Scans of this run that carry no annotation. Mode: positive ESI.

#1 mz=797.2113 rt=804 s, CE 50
mass <- c(782.581)
y <- c(100)

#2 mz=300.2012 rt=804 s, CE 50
mass <- c(52.214, 72.829, 113.965, 134.682, 189.133, 220.271)
y <- c(95, 100, 95, 94, 94, 94)

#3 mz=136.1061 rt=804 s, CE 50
mass <- c(66.013, 89.097, 96.913, 105.919, 136.106)
y <- c(2, 100, 3, 3, 29)

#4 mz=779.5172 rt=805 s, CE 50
mass <- c(470.673)
y <- c(100)

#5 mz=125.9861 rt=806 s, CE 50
mass <- c(50.477, 64.622, 84.960, 108.044)
y <- c(32, 30, 28, 100)

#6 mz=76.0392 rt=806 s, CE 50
mass <- c(76.039, 76.103)
y <- c(100, 40)

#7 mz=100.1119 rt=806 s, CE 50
mass <- c(55.054, 100.112)
y <- c(14, 100)

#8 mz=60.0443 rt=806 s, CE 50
mass <- c(42.034, 43.018, 46.244, 60.044)
y <- c(2, 37, 1, 100)

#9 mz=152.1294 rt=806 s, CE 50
mass <- c(88.094, 89.097, 132.538, 149.666)
y <- c(100, 43, 22, 23)

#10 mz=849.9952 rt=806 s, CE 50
mass <- c(108.770, 110.071, 120.082, 152.704, 238.542, 396.084)
y <- c(33, 100, 37, 31, 35, 32)

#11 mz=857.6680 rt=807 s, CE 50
mass <- c(401.344, 451.430, 489.208, 516.450, 524.534, 681.090, 683.133, 693.295, 698.692, 855.490)
y <- c(86, 85, 67, 79, 68, 78, 100, 84, 87, 83)

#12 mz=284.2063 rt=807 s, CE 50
mass <- c(57.446, 63.579, 75.860)
y <- c(75, 100, 93)

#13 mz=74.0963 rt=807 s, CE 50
mass <- c(46.065, 74.096)
y <- c(11, 100)

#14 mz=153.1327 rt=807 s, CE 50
mass <- c(72.071, 89.097, 136.106, 153.134)
y <- c(2, 100, 22, 3)

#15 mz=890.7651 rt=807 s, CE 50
mass <- c(434.240, 654.350, 740.194, 767.449, 772.425, 863.921, 866.495)
y <- c(36, 75, 45, 100, 49, 56, 52)

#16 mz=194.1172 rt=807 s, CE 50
mass <- c(58.065, 107.049, 135.044, 194.117)
y <- c(27, 23, 100, 45)

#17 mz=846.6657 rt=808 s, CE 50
mass <- c(496.336, 719.285, 743.733)
y <- c(93, 92, 100)

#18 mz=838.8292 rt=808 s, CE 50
mass <- c(171.050, 320.280, 380.849, 423.212)
y <- c(100, 95, 92, 97)

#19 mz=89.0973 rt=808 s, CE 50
mass <- c(48.211, 55.129, 59.059, 89.097)
y <- c(8, 9, 11, 100)

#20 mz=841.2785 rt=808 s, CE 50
mass <- c(683.405, 767.442, 772.935, 798.418)
y <- c(50, 100, 54, 68)

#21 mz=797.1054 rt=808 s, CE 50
mass <- c(767.424, 795.109)
y <- c(71, 100)

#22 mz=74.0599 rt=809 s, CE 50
mass <- c(46.065, 74.060)
y <- c(100, 7)

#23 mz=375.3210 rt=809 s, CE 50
mass <- c(63.295, 88.242, 96.452, 134.921, 220.679)
y <- c(88, 90, 97, 100, 84)

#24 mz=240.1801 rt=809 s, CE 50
mass <- c(52.848, 65.459, 139.992, 196.390, 204.197)
y <- c(75, 100, 86, 84, 80)

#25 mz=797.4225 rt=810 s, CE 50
mass <- c(464.216, 553.313, 688.383)
y <- c(53, 100, 59)

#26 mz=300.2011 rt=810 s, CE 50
mass <- c(63.973, 82.988, 89.060, 169.857)
y <- c(72, 73, 100, 74)

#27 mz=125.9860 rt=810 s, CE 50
mass <- c(58.057, 84.960, 108.044)
y <- c(26, 48, 100)

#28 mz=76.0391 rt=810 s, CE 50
mass <- c(43.879, 61.073, 63.748, 76.039)
y <- c(50, 49, 57, 100)

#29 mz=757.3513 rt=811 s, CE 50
mass <- c(566.779)
y <- c(100)

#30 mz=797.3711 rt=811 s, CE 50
mass <- c(792.793, 795.122)
y <- c(61, 100)

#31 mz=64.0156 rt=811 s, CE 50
mass <- c(41.854)
y <- c(100)

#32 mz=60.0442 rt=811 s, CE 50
mass <- c(42.034, 43.018, 60.044)
y <- c(2, 35, 100)

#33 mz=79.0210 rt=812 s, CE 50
mass <- c(63.998, 79.021)
y <- c(29, 100)

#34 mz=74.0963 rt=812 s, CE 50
mass <- c(46.065, 74.096)
y <- c(10, 100)

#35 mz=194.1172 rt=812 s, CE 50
mass <- c(58.065, 107.049, 135.044, 194.118)
y <- c(32, 19, 100, 52)

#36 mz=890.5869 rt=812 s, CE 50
mass <- c(424.143, 467.186, 534.964, 654.358, 767.450, 820.480, 888.014)
y <- c(53, 55, 59, 84, 100, 71, 62)

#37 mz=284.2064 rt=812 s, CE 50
mass <- c(56.985, 86.712, 104.851, 194.735, 228.424)
y <- c(87, 89, 94, 85, 100)

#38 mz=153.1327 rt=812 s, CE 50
mass <- c(49.337, 62.855, 89.097)
y <- c(16, 16, 100)

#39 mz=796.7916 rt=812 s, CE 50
mass <- c(740.371)
y <- c(100)

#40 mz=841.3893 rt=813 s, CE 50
mass <- c(441.198, 567.026, 654.368, 772.912)
y <- c(55, 50, 100, 72)

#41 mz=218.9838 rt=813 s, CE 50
mass <- c(65.039, 121.028, 154.942, 173.199)
y <- c(72, 93, 100, 58)

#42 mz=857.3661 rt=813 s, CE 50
mass <- c(104.053, 110.071, 129.102, 200.961, 386.916, 410.217)
y <- c(37, 100, 60, 27, 31, 31)

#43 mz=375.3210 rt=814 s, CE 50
mass <- c(94.013, 224.215, 304.016, 351.116)
y <- c(91, 81, 90, 100)

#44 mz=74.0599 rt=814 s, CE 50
mass <- c(46.065, 74.060)
y <- c(100, 8)

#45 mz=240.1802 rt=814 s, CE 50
mass <- c(50.958, 60.642, 61.675, 112.526, 116.763, 124.251, 136.975, 157.475, 184.165, 224.716)
y <- c(90, 100, 96, 94, 90, 92, 89, 86, 90, 83)

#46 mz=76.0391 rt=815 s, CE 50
mass <- c(42.020, 46.559, 67.093, 76.040)
y <- c(46, 43, 48, 100)

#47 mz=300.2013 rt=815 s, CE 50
mass <- c(52.244, 52.624, 54.988, 88.903, 212.647, 228.421)
y <- c(49, 52, 53, 57, 57, 100)

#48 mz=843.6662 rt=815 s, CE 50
mass <- c(110.071, 120.081, 129.103, 461.048)
y <- c(100, 38, 31, 12)

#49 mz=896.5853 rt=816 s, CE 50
mass <- c(433.067)
y <- c(100)

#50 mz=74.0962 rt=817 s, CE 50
mass <- c(46.065, 74.096)
y <- c(11, 100)

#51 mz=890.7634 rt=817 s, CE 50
mass <- c(550.101, 553.294, 654.347, 688.930, 767.444, 866.499)
y <- c(37, 37, 95, 35, 100, 46)

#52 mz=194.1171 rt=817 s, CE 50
mass <- c(58.065, 107.049, 117.985, 135.044, 194.118)
y <- c(30, 20, 6, 100, 69)

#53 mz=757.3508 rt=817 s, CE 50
mass <- c(469.765)
y <- c(100)

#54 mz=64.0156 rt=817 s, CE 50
mass <- c(41.882, 49.956)
y <- c(100, 99)

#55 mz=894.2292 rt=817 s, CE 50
mass <- c(502.267)
y <- c(100)

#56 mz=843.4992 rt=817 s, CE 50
mass <- c(501.730)
y <- c(100)

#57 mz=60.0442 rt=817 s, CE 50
mass <- c(42.034, 43.018, 60.044)
y <- c(3, 34, 100)

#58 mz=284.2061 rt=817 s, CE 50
mass <- c(87.883, 94.930, 142.188, 171.075)
y <- c(85, 80, 100, 88)

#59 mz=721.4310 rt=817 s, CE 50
mass <- c(509.373, 708.077)
y <- c(87, 100)

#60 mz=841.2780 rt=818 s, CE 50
mass <- c(460.255, 654.357, 767.435, 772.430, 772.927, 838.159)
y <- c(45, 100, 99, 63, 51, 73)

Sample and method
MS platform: Thermo Orbitrap Exploris 240
Run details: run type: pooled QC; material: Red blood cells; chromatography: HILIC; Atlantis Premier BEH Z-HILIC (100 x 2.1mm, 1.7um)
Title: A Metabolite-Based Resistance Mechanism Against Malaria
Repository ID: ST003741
